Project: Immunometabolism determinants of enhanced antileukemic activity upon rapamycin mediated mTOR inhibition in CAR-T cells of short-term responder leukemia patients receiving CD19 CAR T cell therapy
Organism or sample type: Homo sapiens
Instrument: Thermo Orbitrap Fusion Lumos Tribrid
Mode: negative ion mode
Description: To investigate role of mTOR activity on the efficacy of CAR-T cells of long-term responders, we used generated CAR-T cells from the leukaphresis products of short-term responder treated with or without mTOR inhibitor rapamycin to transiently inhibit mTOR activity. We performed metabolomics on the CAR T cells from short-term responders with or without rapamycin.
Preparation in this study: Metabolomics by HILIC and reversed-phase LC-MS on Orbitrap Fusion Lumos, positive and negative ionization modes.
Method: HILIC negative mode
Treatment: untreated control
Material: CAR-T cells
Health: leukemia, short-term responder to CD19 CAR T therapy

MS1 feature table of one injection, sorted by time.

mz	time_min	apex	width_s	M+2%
219.978	7.49	1.6e5	38	-
168.836	7.49	1.3e5	41	-
225.927	7.49	9.0e4	33	-
245.895	7.49	8.8e4	34	-
219.956	7.49	5.9e4	16	-
146.966	7.50	5.2e5	45	-
143.991	7.50	1.1e5	84	-
124.984	7.50	9.6e4	42	-
299.006	7.50	6.9e4	46	-
112.004	7.51	4.7e4	68	-
116.934	7.53	8.6e4	8	-
174.829	7.53	5.3e4	39	-
201.906	7.54	4.6e4	74	-
118.918	7.57	1.4e5	44	-
216.880	7.57	5.0e4	38	-
114.920	7.59	4.5e4	2	-
119.947	7.63	8.0e4	79	-
116.934	7.64	7.3e4	7	-
272.978	7.64	4.6e4	8	-
97.004	7.65	2.1e5	9	-
114.031	7.66	2.5e5	9	-
239.040	7.66	1.3e5	9	-
242.014	7.66	8.3e4	9	-
315.026	7.66	6.0e4	8	-
158.034	7.67	5.1e4	8	-
220.032	7.68	9.7e4	8	-
498.290	7.68	4.6e4	12	-
96.960	7.72	5.4e4	50	-
116.934	7.77	7.4e4	6	-
118.927	7.78	4.8e4	4	-
272.883	7.81	6.9e4	24	-
313.931	7.84	7.7e4	22	-
235.954	7.86	1.9e5	27	-
278.001	7.88	4.8e4	21	-
287.978	7.90	7.7e4	6	-
287.978	7.97	8.5e4	10	-
764.602	7.99	7.3e4	4	-
207.086	8.00	1.1e5	6	-
214.022	8.03	9.6e4	6	-
265.019	8.03	4.3e4	5	-
789.614	8.05	4.6e4	3	-
103.040	8.05	1.9e5	28	-
83.025	8.05	1.1e5	24	-
193.070	8.06	2.3e5	4	-
287.979	8.06	1.0e5	16	-
273.979	8.06	1.0e5	11	-
245.103	8.06	6.8e4	50	-
687.545	8.07	2.1e5	3	-
764.557	8.07	1.8e5	5	-
737.538	8.07	1.1e5	5	36
292.061	8.07	8.8e4	81	-
202.108	8.07	8.2e4	5	-
759.567	8.07	8.0e4	4	-
747.567	8.07	7.3e4	3	-
425.124	8.07	5.2e4	74	-
140.986	8.08	6.4e4	36	-
733.552	8.09	1.1e5	4	-
116.934	8.09	6.0e4	8	-
243.899	8.12	7.0e4	10	-
146.966	8.13	3.4e5	16	-
124.984	8.14	5.5e4	21	-
197.852	8.15	1.1e5	14	-
116.934	8.16	6.4e4	4	-
199.850	8.18	5.9e4	15	-
195.855	8.21	8.6e4	21	-
184.987	8.21	6.5e4	4	-
116.934	8.21	5.9e4	2	-
209.969	8.25	8.4e4	10	-
224.917	8.26	7.0e4	10	-
79.957	8.27	2.3e5	12	-
582.378	8.27	1.5e5	4	-
298.957	8.27	5.6e4	10	-
106.981	8.28	5.3e4	9	-
497.168	8.30	7.8e4	18	-
192.067	8.32	4.8e4	6	-
248.080	8.33	6.7e4	14	-
554.347	8.33	1.2e5	4	-
116.934	8.33	5.5e4	4	-
151.061	8.34	2.0e5	8	-
276.066	8.36	4.5e4	31	-
96.976	8.37	1.5e5	33	-
296.074	8.37	4.7e4	7	-
236.953	8.39	1.0e5	22	-
232.979	8.39	4.3e4	24	-
436.284	8.39	4.2e4	4	-
273.883	8.40	5.0e4	18	-
235.954	8.41	3.5e5	23	-
166.018	8.41	3.2e5	11	-
262.087	8.41	2.7e5	11	-
313.931	8.41	1.7e5	21	-
235.076	8.41	1.3e5	37	-
278.001	8.41	1.0e5	23	-
174.954	8.41	7.9e4	25	-
288.909	8.41	7.6e4	11	-
789.550	8.41	4.4e4	8	-
172.958	8.42	4.0e5	29	-
272.883	8.42	2.4e5	20	-
194.906	8.42	2.3e5	22	-
210.931	8.42	2.0e5	27	-
161.914	8.42	1.0e5	29	-
237.950	8.42	9.9e4	23	-
156.998	8.42	9.7e4	34	-
154.947	8.42	9.1e4	24	-
137.987	8.42	8.9e4	19	-
234.921	8.42	4.4e4	23	-
232.925	8.42	2.0e5	22	-
286.912	8.42	1.4e5	11	-
119.947	8.42	6.6e4	22	-
314.930	8.42	5.8e4	21	-
127.001	8.42	4.7e4	28	-
208.935	8.43	3.6e5	12	-
250.982	8.43	6.8e4	10	-
116.972	8.44	4.7e4	23	-
222.135	8.47	3.5e5	5	-
287.979	8.48	7.7e4	7	-
480.310	8.48	6.0e4	4	-
265.050	8.48	5.7e4	18	-
178.051	8.49	2.4e5	4	-
759.519	8.52	9.7e4	5	-
118.927	8.52	6.5e4	31	-
98.972	8.52	6.0e4	27	-
152.002	8.53	3.4e5	6	-
788.546	8.53	1.2e5	5	-
100.934	8.53	1.2e5	25	-
115.921	8.53	6.3e4	27	-
144.923	8.53	6.0e4	18	-
136.891	8.54	2.0e5	4	-
192.959	8.55	6.2e4	4	-
215.877	8.55	4.6e4	7	-
119.947	8.56	1.0e5	3	-
97.965	8.56	6.6e4	3	-
171.889	8.56	6.4e4	2	-
250.048	8.56	5.9e4	2	-
760.520	8.56	5.0e4	6	-
225.026	8.57	5.6e5	3	-
94.925	8.57	4.9e5	3	-
190.054	8.57	4.8e5	3	5
170.833	8.57	4.1e5	3	-
239.905	8.57	3.2e5	3	65
303.050	8.57	2.8e5	3	-
168.836	8.57	2.7e5	3	-
191.020	8.57	2.4e5	3	-
162.842	8.57	2.4e5	3	-
172.831	8.57	2.3e5	3	-
164.839	8.57	2.2e5	3	-
160.936	8.57	2.0e5	8	-
201.802	8.57	2.0e5	3	-
173.004	8.57	1.9e5	8	-
275.036	8.57	1.8e5	2	-
227.023	8.57	1.7e5	3	-
169.834	8.57	1.7e5	5	-
213.017	8.57	1.6e5	3	-
167.837	8.57	1.4e5	5	-
174.840	8.57	1.3e5	2	-
166.836	8.57	1.1e5	3	-
193.816	8.57	1.1e5	2	-
371.105	8.57	1.0e5	3	-
154.869	8.57	1.0e5	3	-
138.890	8.57	1.0e5	3	-
329.153	8.57	9.5e4	3	-
108.902	8.57	9.5e4	3	-
157.863	8.57	9.1e4	3	-
174.829	8.57	9.0e4	3	-
319.056	8.57	9.0e4	2	-
195.045	8.57	8.9e4	4	-
305.047	8.57	7.8e4	2	-
156.866	8.57	7.6e4	3	-
96.922	8.57	7.4e4	3	-
317.059	8.57	7.4e4	2	-
398.104	8.57	6.6e4	3	-
198.017	8.57	6.5e4	3	-
188.035	8.57	6.4e4	2	-
110.899	8.57	6.3e4	3	-
175.001	8.57	6.2e4	9	-
276.978	8.57	6.2e4	2	-
179.841	8.57	5.7e4	2	-
170.082	8.57	5.5e4	10	-
211.001	8.57	5.4e4	5	-
411.108	8.57	5.3e4	3	-
151.874	8.57	5.0e4	3	-
283.068	8.57	4.6e4	2	-
238.913	8.57	4.5e4	9	-
485.092	8.57	4.4e4	3	-
277.033	8.57	4.4e4	3	-
261.955	8.57	4.2e4	3	-
128.999	8.58	5.5e5	3	-
130.996	8.58	3.6e5	3	-
146.867	8.58	2.6e5	3	-
144.870	8.58	2.6e5	3	-
261.892	8.58	2.1e5	3	-
96.970	8.58	1.9e5	5	-
263.889	8.58	1.3e5	3	-
297.869	8.58	8.4e4	3	-
299.866	8.58	8.3e4	3	-
253.827	8.58	7.9e4	4	-
148.864	8.58	7.8e4	3	-
228.028	8.58	5.9e4	4	-
219.855	8.58	5.8e4	2	-
259.816	8.59	3.9e5	4	-
219.845	8.59	1.2e5	6	-
